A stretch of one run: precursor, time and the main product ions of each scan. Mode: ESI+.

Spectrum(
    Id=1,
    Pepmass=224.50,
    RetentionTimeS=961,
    Mz=[69.0704, 73.0652, 77.0399, 79.0551, 91.0550, 93.0714, 95.0869, 117.0635, 119.0516, 119.0859, 121.0303, 121.0640, 129.0671, 133.0984, 141.0029, 141.0651, 145.1021, 149.0240, 159.0680, 161.1317, 165.0544, 173.0817, 177.0571, 177.1281, 192.0977, 205.1615, 206.1633, 207.1660, 211.1561, 214.0868, 214.2532, 217.1078, 217.1612, 219.1753, 220.1841, 222.1153],
    intensity=[18, 18, 17, 16, 22, 29, 17, 16, 14, 22, 20, 17, 16, 20, 18, 15, 32, 100, 46, 16, 40, 18, 22, 20, 13, 95, 24, 15, 13, 19, 33, 27, 14, 21, 41, 20]
)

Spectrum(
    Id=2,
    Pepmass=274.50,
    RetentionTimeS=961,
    Mz=[57.0693, 81.0668, 88.0741, 106.0836, 107.0817, 119.0465, 121.0265, 135.0795, 143.0797, 149.0223, 150.0267, 161.0932, 175.1155, 179.0751, 201.0458, 205.0835, 209.1096, 221.1099, 227.1988, 235.1743, 239.1530, 251.1633, 256.3001, 257.3033, 270.2460],
    intensity=[5, 3, 5, 9, 3, 4, 7, 3, 2, 100, 10, 3, 2, 3, 3, 5, 2, 3, 7, 2, 2, 2, 12, 3, 2]
)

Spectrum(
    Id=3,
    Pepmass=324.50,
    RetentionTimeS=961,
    Mz=[83.0876, 95.0846, 97.1009, 112.8960, 133.0971, 147.1208, 159.1220, 275.2049, 279.2341, 281.2160, 284.2948, 285.3017, 287.2043, 295.1921, 297.2115, 301.1378, 302.1728, 302.3075, 303.3070, 304.3104, 305.1090, 306.1887, 307.2444, 308.2400, 309.1978, 310.2393, 312.3264, 313.2194, 313.3270, 314.2366, 314.3430, 315.1978, 315.3462, 317.1176, 320.2951, 321.1363],
    intensity=[4, 6, 4, 7, 4, 5, 6, 4, 6, 6, 15, 5, 4, 5, 6, 7, 5, 100, 22, 5, 4, 4, 7, 4, 6, 11, 19, 4, 5, 8, 26, 8, 6, 7, 5, 5]
)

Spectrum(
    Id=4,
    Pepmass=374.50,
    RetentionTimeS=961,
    Mz=[85.0287, 105.0707, 112.8958, 119.0492, 129.0557, 134.0945, 135.1069, 149.0226, 203.0650, 262.2205, 265.1621, 266.9974, 267.1268, 295.2299, 312.2670, 327.2273, 341.0913, 351.1954, 353.2176, 354.2157, 355.0678, 355.2715, 356.0820, 358.2965, 362.3231, 363.1737, 365.1715, 365.2768, 366.2798, 367.1735, 367.2451, 370.2937, 371.1069, 371.2990, 372.2415, 372.3098],
    intensity=[19, 11, 21, 42, 11, 11, 12, 45, 15, 13, 11, 12, 20, 10, 11, 11, 14, 13, 13, 12, 14, 12, 12, 27, 38, 17, 14, 22, 15, 12, 24, 100, 16, 51, 17, 15]
)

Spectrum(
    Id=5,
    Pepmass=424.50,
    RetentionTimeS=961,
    Mz=[112.8939, 119.0481, 119.0863, 147.0681, 185.1185, 207.0306, 221.0833, 267.1199, 295.0999, 296.1067, 387.1751, 388.1770, 401.2600, 402.3155, 403.1930, 407.2280, 408.2792, 409.1615, 409.2558, 410.1520, 410.3138, 411.1688, 413.2588, 414.2212, 414.2962, 415.2162, 415.2766, 416.2084, 417.2153, 419.2152, 420.2555, 422.2385],
    intensity=[18, 31, 18, 11, 16, 11, 13, 45, 17, 12, 26, 13, 17, 10, 13, 18, 20, 100, 21, 27, 13, 22, 15, 12, 11, 37, 12, 17, 24, 30, 11, 18]
)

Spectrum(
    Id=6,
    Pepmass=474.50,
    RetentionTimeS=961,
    Mz=[147.0615, 184.0720, 185.0760, 207.0308, 221.0856, 335.2502, 341.0150, 342.0228, 343.0190, 381.2547, 382.2654, 403.2898, 419.2893, 429.0917, 429.3123, 430.0811, 440.3312, 441.3318, 442.3228, 445.1150, 451.1473, 451.1929, 451.3508, 453.1663, 455.3414, 458.3165, 459.1809, 459.2823, 460.3007, 464.3074, 466.2763, 467.2838, 468.3078, 469.1886, 469.3167, 471.1413],
    intensity=[7, 100, 8, 4, 4, 5, 15, 5, 4, 5, 4, 5, 4, 9, 4, 7, 22, 5, 6, 15, 4, 4, 6, 13, 4, 5, 4, 6, 6, 13, 5, 4, 8, 4, 5, 4]
)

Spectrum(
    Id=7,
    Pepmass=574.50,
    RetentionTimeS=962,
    Mz=[104.1073, 310.2384, 468.1478, 483.1167, 485.1481, 497.2040, 505.2340, 521.2111, 522.2029, 525.1255, 528.1749, 542.1949, 542.3237, 543.1902, 551.2898, 553.2664, 555.2815, 556.2798, 557.2885, 558.2890, 559.2842, 560.2006, 561.2047, 561.3204, 562.3177, 563.2715, 564.3034, 565.3082, 566.3036, 566.3837, 567.2841, 569.2866, 570.2975, 570.4401, 572.2717, 572.3973],
    intensity=[34, 14, 18, 37, 16, 23, 18, 90, 19, 14, 31, 64, 16, 16, 23, 28, 29, 100, 32, 17, 23, 56, 18, 21, 15, 18, 78, 64, 14, 14, 26, 14, 18, 14, 21, 15]
)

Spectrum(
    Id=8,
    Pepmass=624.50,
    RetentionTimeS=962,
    Mz=[221.0862, 266.9994, 281.0529, 355.0677, 356.0695, 357.0692, 379.3225, 399.3257, 415.3472, 484.1237, 561.2139, 584.1413, 601.1767, 601.3222, 602.3108, 605.2692, 606.2853, 606.3542, 607.4538, 608.4095, 609.4016, 610.1800, 611.1870, 611.2852, 612.1759, 613.1763, 613.3181, 614.1791, 614.3392, 615.3314, 615.4397, 616.1691, 616.4288, 617.1686, 617.4479, 619.4671],
    intensity=[20, 13, 23, 66, 20, 15, 12, 32, 15, 28, 12, 13, 11, 44, 18, 16, 16, 20, 12, 17, 19, 100, 60, 12, 50, 25, 30, 16, 19, 26, 34, 78, 15, 43, 28, 20]
)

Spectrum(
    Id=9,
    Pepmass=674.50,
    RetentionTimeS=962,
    Mz=[301.1552, 341.0209, 409.1675, 429.0900, 430.0922, 431.0844, 442.2982, 443.3271, 444.3223, 455.3324, 580.2779, 651.3034, 651.3874, 652.2560, 652.3217, 653.3769, 654.3330, 654.4080, 655.3804, 657.3608, 658.3288, 659.3169, 660.4620, 661.3597, 663.2789, 663.4271, 664.4372, 666.3129, 666.4352, 667.1965, 668.3021, 668.4225, 669.2869, 670.3875, 671.3407, 672.3824],
    intensity=[66, 40, 78, 82, 45, 45, 35, 59, 32, 38, 35, 55, 53, 37, 38, 30, 34, 38, 38, 100, 46, 65, 54, 55, 31, 54, 34, 42, 37, 34, 34, 43, 48, 90, 33, 43]
)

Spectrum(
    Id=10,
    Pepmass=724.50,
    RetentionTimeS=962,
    Mz=[184.0709, 425.1280, 463.3260, 481.3484, 491.3254, 701.2756, 701.3682, 701.5538, 702.3055, 703.2473, 704.4760, 705.3971, 707.2524, 708.4218, 710.3959, 711.4664, 712.1934, 712.4253, 713.3148, 713.3990, 714.1634, 715.2898, 715.4320, 716.3622, 716.5165, 717.3527, 717.4365, 719.2362, 719.3270, 720.4101, 721.3676, 722.4337],
    intensity=[38, 58, 38, 42, 35, 51, 42, 55, 57, 46, 51, 43, 38, 45, 100, 72, 49, 75, 38, 49, 42, 36, 42, 71, 51, 54, 38, 45, 54, 38, 81, 90]
)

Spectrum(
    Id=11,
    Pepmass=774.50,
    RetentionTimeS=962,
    Mz=[184.0717, 409.1544, 425.1412, 503.1163, 684.3868, 737.4490, 751.2780, 751.4877, 752.4481, 756.4575, 757.3590, 758.1407, 758.2258, 758.5640, 759.2239, 759.3715, 759.5762, 760.2156, 760.5934, 761.2298, 761.3956, 761.5883, 762.6110, 763.5654, 764.1885, 764.3566, 765.3447, 765.5594, 766.3590, 768.5738, 769.2974, 769.3643, 769.4377, 770.3334, 770.4918, 772.4423],
    intensity=[43, 24, 7, 6, 6, 10, 6, 6, 5, 6, 7, 5, 12, 100, 13, 6, 40, 11, 30, 12, 5, 19, 8, 6, 5, 14, 7, 6, 6, 6, 6, 6, 11, 8, 8, 5]
)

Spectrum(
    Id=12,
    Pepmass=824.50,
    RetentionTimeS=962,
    Mz=[184.0675, 425.1331, 426.1369, 453.1653, 532.2830, 669.2832, 717.3446, 801.5457, 803.3957, 805.5529, 806.4527, 806.5616, 807.2607, 807.6312, 808.5185, 808.5953, 809.5922, 810.4801, 810.6017, 811.3395, 812.5688, 813.4556, 814.4623, 815.3020, 815.3779, 816.3819, 816.4440, 817.4188, 817.5836, 818.4243, 820.5126, 821.5223, 822.4858, 822.5521],
    intensity=[35, 100, 41, 18, 20, 19, 25, 29, 32, 26, 23, 26, 54, 18, 20, 38, 18, 28, 51, 38, 20, 23, 25, 35, 18, 28, 47, 27, 26, 18, 49, 26, 50, 40]
)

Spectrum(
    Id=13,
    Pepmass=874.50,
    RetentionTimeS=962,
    Mz=[425.1366, 532.2819, 580.2846, 604.4869, 616.4479, 645.5275, 652.5143, 664.4651, 674.4177, 675.4771, 678.3967, 716.3691, 736.3627, 763.4382, 784.3978, 850.5054, 850.5878, 850.9045, 851.3541, 852.4970, 853.3083, 854.4337, 854.5023, 855.4902, 856.2914, 856.5004, 856.7853, 857.2944, 857.3792, 859.4424, 859.7559, 861.4856, 869.1687, 870.5474, 871.4785],
    intensity=[39, 39, 100, 43, 44, 70, 45, 43, 46, 36, 33, 53, 32, 46, 39, 34, 46, 35, 43, 46, 52, 60, 43, 92, 63, 32, 40, 52, 35, 52, 40, 44, 35, 44, 53]
)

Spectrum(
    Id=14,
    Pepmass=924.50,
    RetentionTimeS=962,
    Mz=[112.8971, 398.2000, 416.2219, 580.2811, 616.4667, 692.3798, 696.4092, 706.3710, 708.3408, 752.3416, 768.3029, 824.2581, 838.2562, 842.2652, 850.2748, 901.7645, 905.4804, 906.4625, 907.2488, 907.3843, 907.4575, 908.4726, 909.4647, 909.5701, 912.6127, 915.3452, 915.5971, 916.9485, 920.0502, 921.6905, 921.8577],
    intensity=[51, 56, 55, 90, 75, 60, 49, 44, 45, 51, 92, 65, 57, 60, 60, 75, 59, 62, 53, 66, 56, 84, 100, 47, 59, 50, 82, 50, 79, 63, 44]
)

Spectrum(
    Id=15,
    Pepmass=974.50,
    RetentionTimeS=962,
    Mz=[416.2120, 468.5684, 580.2820, 620.4375, 676.3885, 684.3293, 694.3552, 900.1989, 951.4672, 952.2209, 952.4475, 952.5434, 952.8544, 954.1927, 955.2214, 955.3932, 956.4047, 957.3500, 958.1380, 959.3877, 959.5323, 960.2976, 960.3918, 961.4512, 964.1207, 964.6635, 966.1467, 966.9458, 970.1014, 970.6821, 970.9813, 972.4439],
    intensity=[100, 55, 61, 45, 45, 45, 52, 74, 79, 56, 84, 44, 45, 45, 56, 79, 45, 96, 50, 61, 50, 50, 61, 61, 68, 76, 45, 50, 51, 51, 56, 45]
)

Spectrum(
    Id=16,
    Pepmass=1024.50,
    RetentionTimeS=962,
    Mz=[248.1261, 416.2098, 556.2659, 580.2826, 702.3316, 740.3392, 815.4365, 958.1492, 1002.0145, 1002.4955, 1005.1161, 1006.4046, 1007.5101, 1008.8343, 1009.5743, 1013.2827, 1015.1746, 1016.7329, 1019.9689, 1020.9944, 1021.8583, 1022.2060],
    intensity=[45, 100, 48, 47, 35, 38, 35, 38, 69, 62, 41, 42, 53, 42, 44, 51, 46, 49, 56, 49, 63, 70]
)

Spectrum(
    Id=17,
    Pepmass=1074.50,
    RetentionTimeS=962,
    Mz=[416.2119, 417.2067, 556.2895, 580.2908, 1033.9700, 1050.8159, 1051.8834, 1054.5192, 1056.0698, 1057.2358, 1059.6183, 1061.0157, 1062.7854, 1065.3605, 1065.5496, 1069.2634, 1069.9657, 1071.1316, 1071.4305],
    intensity=[100, 47, 53, 56, 44, 78, 61, 67, 50, 42, 50, 72, 45, 50, 72, 98, 50, 62, 45]
)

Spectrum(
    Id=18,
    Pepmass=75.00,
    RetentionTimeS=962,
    Mz=[53.0013, 53.0387, 54.0047, 54.0331, 55.0542, 58.0658, 59.0490, 60.0507, 61.0297, 69.0441, 70.0655, 72.0823],
    intensity=[14, 5, 3, 4, 2, 3, 100, 6, 14, 25, 7, 5]
)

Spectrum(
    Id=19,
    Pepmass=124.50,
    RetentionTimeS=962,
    Mz=[55.0545, 58.0271, 58.0656, 59.0494, 59.0732, 61.0282, 61.0422, 65.0387, 66.0409, 67.0540, 70.0656, 72.0818, 73.0660, 77.0383, 79.0573, 80.0489, 81.0668, 84.0513, 86.0971, 91.0542, 93.0419, 95.0616, 100.0761, 102.0901, 103.9593, 106.0663, 108.0827, 109.0117, 114.0659, 114.0929, 115.0578, 118.0871, 119.0893, 120.0802, 121.0290, 122.0957],
    intensity=[5, 4, 91, 31, 15, 5, 4, 28, 6, 7, 9, 6, 9, 11, 10, 5, 6, 3, 4, 5, 5, 7, 4, 8, 5, 11, 14, 7, 4, 8, 3, 100, 8, 4, 5, 11]
)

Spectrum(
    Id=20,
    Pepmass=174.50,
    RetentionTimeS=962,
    Mz=[65.0396, 69.0707, 73.0649, 81.0692, 84.9618, 88.0209, 91.0545, 93.0680, 102.0904, 105.0355, 105.0694, 107.0513, 107.0869, 115.0538, 117.0718, 121.0305, 125.9817, 132.0826, 133.0656, 133.1009, 135.0458, 135.0996, 143.0827, 146.0817, 149.0244, 150.0304, 151.1117, 158.0948, 158.1555, 159.1583, 162.1192, 163.0381, 163.1211, 164.1216, 170.0934, 171.1079],
    intensity=[14, 9, 17, 14, 12, 12, 11, 15, 11, 9, 11, 12, 12, 21, 13, 11, 11, 17, 10, 11, 46, 20, 10, 9, 66, 14, 11, 26, 100, 34, 12, 14, 11, 9, 16, 14]
)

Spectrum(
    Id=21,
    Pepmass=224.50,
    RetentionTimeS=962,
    Mz=[55.0527, 57.0688, 69.0674, 77.0374, 79.0538, 81.0679, 91.0521, 93.0693, 95.0831, 111.1159, 119.0825, 121.0621, 129.0661, 131.1043, 141.0009, 149.0199, 158.0256, 159.0649, 165.0525, 173.0793, 175.1453, 177.0534, 194.1234, 195.1214, 205.1549, 206.1626, 207.1668, 209.1077, 211.1690, 214.0897, 214.2509, 217.1075, 219.1761, 220.1820, 221.1848, 222.1105],
    intensity=[13, 15, 21, 14, 13, 13, 14, 19, 12, 16, 13, 15, 19, 13, 17, 81, 12, 36, 35, 19, 15, 23, 15, 12, 100, 18, 26, 14, 13, 24, 19, 25, 26, 38, 15, 30]
)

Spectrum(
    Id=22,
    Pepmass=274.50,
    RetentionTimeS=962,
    Mz=[57.0696, 88.0741, 106.0845, 112.8951, 119.0477, 121.0267, 135.0795, 147.1144, 149.0220, 150.0245, 161.0968, 201.0459, 205.0843, 227.1988, 251.1734, 256.2982, 270.2627],
    intensity=[4, 3, 5, 2, 4, 5, 2, 2, 100, 12, 3, 4, 8, 6, 5, 14, 4]
)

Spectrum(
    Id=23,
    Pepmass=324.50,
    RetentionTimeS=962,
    Mz=[81.0688, 112.8963, 133.0914, 177.1239, 199.1687, 201.1253, 251.2027, 255.0998, 268.2685, 277.2174, 283.1791, 284.2953, 285.1880, 285.2978, 293.2061, 298.2511, 301.3289, 302.3069, 303.3113, 304.3046, 305.2375, 306.2093, 307.2559, 310.2354, 311.2043, 311.2495, 312.3253, 313.2252, 313.3275, 314.3424, 315.3477, 317.1126, 317.2154, 319.1332, 320.2942, 321.1435],
    intensity=[4, 7, 5, 6, 4, 5, 4, 4, 6, 8, 4, 14, 6, 6, 4, 5, 5, 100, 24, 6, 4, 6, 6, 28, 5, 8, 19, 5, 5, 28, 5, 6, 4, 5, 11, 5]
)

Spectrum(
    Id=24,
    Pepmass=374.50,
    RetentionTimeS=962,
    Mz=[105.0672, 112.8929, 119.0478, 129.0518, 131.0698, 135.1049, 149.0221, 262.2170, 267.1228, 299.2234, 311.2190, 323.2328, 341.0930, 351.1971, 351.2835, 353.2081, 355.0658, 355.1822, 355.2773, 356.0660, 358.2926, 359.2553, 362.3236, 365.1609, 365.2796, 367.1491, 367.1977, 367.2444, 368.2266, 369.2115, 369.3449, 370.2934, 371.2287, 371.2979, 372.2480, 372.3153],
    intensity=[11, 11, 49, 11, 13, 13, 51, 11, 40, 10, 11, 13, 14, 18, 14, 41, 14, 11, 11, 12, 28, 12, 30, 16, 28, 13, 15, 12, 13, 11, 11, 100, 11, 38, 16, 26]
)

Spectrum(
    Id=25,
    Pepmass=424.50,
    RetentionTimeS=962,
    Mz=[112.8957, 114.8947, 119.0490, 119.0854, 149.0233, 171.1311, 185.1178, 207.0328, 221.0882, 267.1223, 268.1279, 281.1347, 295.1069, 338.6795, 367.1986, 373.2703, 387.1779, 400.2855, 403.2493, 404.2789, 405.2272, 406.3528, 409.1651, 409.2672, 410.1665, 410.3134, 412.1411, 412.2998, 414.3080, 415.2149, 417.2031, 417.2729, 418.2057, 419.2205, 420.2489],
    intensity=[15, 10, 53, 15, 10, 10, 12, 10, 12, 81, 25, 12, 13, 10, 13, 11, 17, 14, 19, 10, 11, 18, 100, 12, 10, 15, 10, 11, 12, 24, 10, 15, 10, 23, 19]
)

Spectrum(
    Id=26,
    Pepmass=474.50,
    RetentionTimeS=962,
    Mz=[112.8930, 147.0649, 184.0722, 185.0762, 207.0318, 221.0831, 281.0492, 335.2477, 341.0163, 342.0233, 381.2498, 429.0894, 430.0858, 440.3288, 441.3330, 443.2777, 445.1219, 446.1161, 447.1210, 450.3188, 453.1678, 453.3274, 454.1833, 454.3124, 455.1870, 455.3592, 459.2687, 461.2328, 464.3096, 465.3162, 466.3141, 467.2660, 467.3165, 468.3083, 469.3058, 472.1397],
    intensity=[5, 7, 100, 10, 6, 8, 5, 6, 14, 5, 4, 13, 6, 18, 12, 4, 10, 7, 4, 6, 18, 7, 5, 7, 7, 4, 5, 4, 21, 6, 5, 6, 5, 13, 8, 5]
)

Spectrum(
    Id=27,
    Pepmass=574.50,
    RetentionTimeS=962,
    Mz=[104.1046, 483.1140, 505.2261, 521.2020, 522.2127, 525.1315, 528.1806, 542.1920, 543.1924, 550.3145, 551.3013, 552.3103, 553.1651, 553.2739, 554.3607, 555.3043, 556.1495, 556.2766, 557.1044, 557.2787, 558.2856, 558.3649, 559.1936, 560.1979, 561.2051, 561.2996, 563.2556, 563.3319, 564.3090, 565.2900, 566.3730, 568.3849, 569.2960, 571.2775, 571.3314, 572.3950],
    intensity=[30, 28, 27, 85, 25, 22, 17, 61, 19, 23, 29, 30, 26, 44, 18, 22, 20, 100, 21, 36, 22, 18, 18, 79, 36, 31, 18, 27, 85, 42, 20, 23, 20, 17, 21, 17]
)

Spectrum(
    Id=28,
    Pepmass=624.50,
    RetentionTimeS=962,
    Mz=[221.0835, 281.0524, 355.0724, 356.0703, 357.0680, 361.3162, 399.3273, 400.3344, 415.3439, 448.3186, 484.1302, 584.1372, 601.3223, 604.3583, 605.3182, 607.3367, 609.3657, 610.1880, 611.1899, 611.3046, 612.1880, 613.1816, 613.3430, 613.4272, 614.3289, 614.4447, 615.3329, 615.4378, 616.1644, 616.4468, 617.1693, 617.2173, 617.4592, 620.3964, 621.2649, 621.4020],
    intensity=[15, 19, 76, 25, 14, 11, 33, 10, 11, 13, 13, 14, 39, 18, 14, 12, 19, 100, 63, 20, 37, 23, 27, 14, 20, 10, 28, 26, 73, 13, 14, 11, 19, 13, 12, 10]
)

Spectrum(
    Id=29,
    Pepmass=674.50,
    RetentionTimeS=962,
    Mz=[301.1561, 341.0171, 409.1628, 429.0879, 430.0966, 443.3127, 444.3189, 522.2014, 580.2750, 651.2260, 651.3004, 653.3066, 654.2783, 654.3823, 655.3795, 656.3713, 656.4487, 657.3497, 658.3608, 659.3174, 660.4460, 662.2692, 664.3871, 665.3300, 665.4384, 667.2849, 667.3990, 669.2931, 670.2551, 672.3932],
    intensity=[41, 64, 96, 100, 34, 55, 36, 36, 58, 38, 56, 95, 37, 77, 67, 68, 37, 74, 40, 42, 64, 40, 37, 35, 37, 37, 47, 39, 35, 51]
)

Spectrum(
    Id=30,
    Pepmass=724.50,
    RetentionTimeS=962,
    Mz=[184.0751, 409.1646, 425.1345, 497.3513, 516.3268, 517.3769, 669.3024, 697.4282, 700.4188, 701.2447, 702.2895, 702.3568, 703.2685, 704.4802, 707.2531, 708.2878, 708.4873, 710.4321, 711.4151, 712.3993, 715.3267, 715.4066, 717.3208, 717.3804, 718.3524, 719.3440, 719.5449, 720.3687, 720.4278, 722.4265],
    intensity=[60, 41, 72, 40, 33, 45, 29, 32, 58, 44, 38, 34, 68, 80, 56, 32, 38, 73, 62, 44, 32, 40, 36, 34, 85, 37, 32, 41, 33, 100]
)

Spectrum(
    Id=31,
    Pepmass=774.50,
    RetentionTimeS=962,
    Mz=[184.0734, 185.0775, 409.1614, 410.1706, 425.1357, 532.2854, 737.4319, 755.3427, 757.3635, 758.2272, 758.5786, 759.2172, 759.3313, 759.5781, 760.2346, 760.4290, 760.5887, 761.2394, 761.3802, 761.5898, 762.2272, 763.4209, 764.4228, 765.3672, 767.5256, 769.3159, 769.4339],
    intensity=[52, 6, 34, 7, 10, 6, 7, 7, 10, 18, 100, 10, 7, 51, 8, 10, 26, 5, 11, 9, 5, 6, 7, 7, 6, 9, 15]
)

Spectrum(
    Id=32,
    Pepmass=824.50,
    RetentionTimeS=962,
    Mz=[184.0709, 425.1364, 426.1500, 496.5768, 676.3738, 753.2939, 800.4598, 803.4709, 804.3320, 804.4504, 804.5323, 805.3294, 806.3952, 806.5318, 807.3259, 807.9889, 808.5692, 809.2039, 809.4366, 811.5049, 812.1583, 812.4880, 813.4470, 813.5461, 814.3230, 815.4385, 815.5573, 818.6027, 820.5040, 820.5544, 821.5410, 822.5238, 822.5738],
    intensity=[14, 100, 27, 13, 13, 16, 14, 20, 14, 20, 18, 22, 17, 18, 17, 18, 18, 17, 34, 22, 22, 31, 28, 14, 15, 13, 18, 17, 33, 26, 40, 35, 25]
)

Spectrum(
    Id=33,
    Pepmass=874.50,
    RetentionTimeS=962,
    Mz=[416.2082, 425.1467, 600.4737, 668.5134, 674.4153, 676.4229, 678.4095, 682.3942, 734.3652, 736.4128, 837.4399, 838.3978, 849.5186, 851.3669, 851.4909, 851.5677, 852.1055, 852.5077, 853.4664, 855.4770, 855.6397, 856.5756, 856.8675, 857.4813, 858.5576, 858.7164, 860.9294, 861.4600, 862.4260, 864.2434, 867.4914, 869.5083, 870.3932, 871.0140, 872.9866],
    intensity=[93, 52, 50, 59, 71, 41, 48, 59, 47, 43, 53, 80, 60, 47, 46, 67, 80, 53, 54, 93, 47, 43, 47, 80, 77, 60, 53, 100, 67, 47, 44, 80, 47, 74, 87]
)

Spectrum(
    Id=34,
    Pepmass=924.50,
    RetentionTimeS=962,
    Mz=[112.8943, 416.2128, 544.5011, 556.2713, 643.4382, 676.4034, 690.3854, 692.3870, 696.3858, 754.3098, 768.3452, 870.3238, 902.1890, 902.9792, 903.9388, 904.5360, 906.2752, 907.2465, 907.4384, 907.5096, 908.2511, 908.4240, 909.4089, 912.3607, 913.2173, 914.4904, 917.1602, 919.4842, 919.7794, 920.5845, 921.4433, 922.0179],
    intensity=[46, 52, 36, 62, 39, 58, 36, 61, 46, 37, 54, 40, 46, 52, 67, 75, 61, 82, 47, 47, 58, 59, 94, 47, 41, 73, 100, 47, 85, 82, 59, 62]
)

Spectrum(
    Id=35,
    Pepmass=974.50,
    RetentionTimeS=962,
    Mz=[416.2125, 580.2689, 582.3205, 616.4522, 634.4127, 692.3841, 694.3781, 702.3306, 712.3596, 898.1761, 918.2096, 920.1724, 937.0053, 938.1209, 951.4532, 952.2034, 952.4650, 952.6235, 953.4518, 956.1686, 959.5964, 960.1468, 960.4880, 962.1350, 963.3946, 964.5248, 967.2358, 969.0232, 969.9094, 970.5693, 971.8368],
    intensity=[34, 76, 34, 35, 36, 33, 43, 40, 33, 59, 48, 31, 43, 43, 100, 80, 34, 68, 78, 32, 42, 61, 78, 42, 76, 34, 63, 39, 37, 54, 49]
)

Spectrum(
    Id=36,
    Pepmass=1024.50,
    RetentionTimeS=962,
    Mz=[120.0776, 416.2153, 532.2681, 556.2753, 580.2701, 702.3311, 740.2888, 995.4614, 1003.4460, 1003.7405, 1003.8089, 1005.6417, 1006.0432, 1006.6160, 1007.7417, 1008.4908, 1008.8104, 1010.1655, 1012.0695, 1014.3992, 1016.8328, 1017.1210, 1017.4318, 1019.0632, 1019.5681, 1021.2463],
    intensity=[36, 100, 34, 59, 47, 34, 30, 35, 27, 45, 31, 31, 35, 29, 43, 35, 35, 58, 35, 31, 43, 31, 39, 27, 58, 27]
)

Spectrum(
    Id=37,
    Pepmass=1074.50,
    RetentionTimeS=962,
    Mz=[416.2143, 417.2075, 1050.5350, 1052.4064, 1053.1136, 1053.5419, 1054.6688, 1055.5449, 1056.3608, 1057.3203, 1058.1057, 1058.3931, 1059.4535, 1059.6493, 1060.8177, 1062.0323, 1062.5125, 1063.5986, 1064.5237, 1068.1390, 1068.7853, 1070.5035],
    intensity=[100, 45, 73, 56, 68, 39, 59, 44, 39, 37, 39, 39, 88, 63, 39, 54, 46, 54, 37, 44, 34, 49]
)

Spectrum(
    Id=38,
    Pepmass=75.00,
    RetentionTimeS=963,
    Mz=[50.0154, 53.0037, 53.0401, 54.0059, 56.0488, 58.0312, 58.8736, 59.0490, 60.0476, 60.0799, 61.0398, 65.0384, 67.0501, 69.0438, 70.0471, 70.0662, 72.0493, 73.0661],
    intensity=[3, 16, 3, 6, 4, 5, 3, 100, 6, 9, 8, 5, 3, 24, 3, 5, 3, 5]
)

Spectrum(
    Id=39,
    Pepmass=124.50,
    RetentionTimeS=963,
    Mz=[55.0545, 58.0655, 58.8990, 59.0500, 59.0730, 60.0527, 61.0325, 65.0384, 66.0378, 69.0705, 70.0663, 72.0810, 73.0647, 77.0394, 79.0540, 80.0462, 83.0498, 91.0544, 93.0326, 95.0390, 103.0544, 108.0776, 109.0128, 109.0305, 109.0738, 111.0817, 113.0633, 114.0951, 116.0696, 117.0699, 118.0872, 119.0881, 120.0816, 121.0277, 121.0795, 122.0973],
    intensity=[8, 75, 5, 37, 30, 4, 7, 21, 6, 4, 5, 6, 8, 12, 7, 7, 5, 6, 5, 3, 3, 7, 8, 4, 4, 4, 4, 6, 5, 4, 100, 7, 4, 12, 5, 17]
)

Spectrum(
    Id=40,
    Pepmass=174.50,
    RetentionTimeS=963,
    Mz=[65.0403, 77.0389, 79.0549, 81.0712, 84.9564, 91.0532, 93.0642, 102.0892, 105.0675, 107.0480, 117.0612, 119.0865, 121.0316, 128.0534, 131.0853, 133.0647, 134.0655, 135.0454, 135.1108, 143.0851, 149.0246, 149.1254, 151.1226, 153.0733, 153.1437, 158.0947, 158.1543, 159.0781, 159.1598, 161.1011, 163.0407, 163.1201, 165.0928, 169.0863, 170.0927, 171.1495],
    intensity=[12, 21, 11, 13, 13, 17, 20, 18, 19, 22, 20, 12, 21, 12, 18, 34, 12, 81, 30, 23, 51, 13, 16, 16, 16, 31, 100, 15, 19, 11, 23, 19, 11, 11, 14, 25]
)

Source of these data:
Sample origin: Homo sapiens
Acquired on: TripleTOF 5600+
This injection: clinical group: NASH without carcinoma; method: SWATH positive mode; material: serum
Project: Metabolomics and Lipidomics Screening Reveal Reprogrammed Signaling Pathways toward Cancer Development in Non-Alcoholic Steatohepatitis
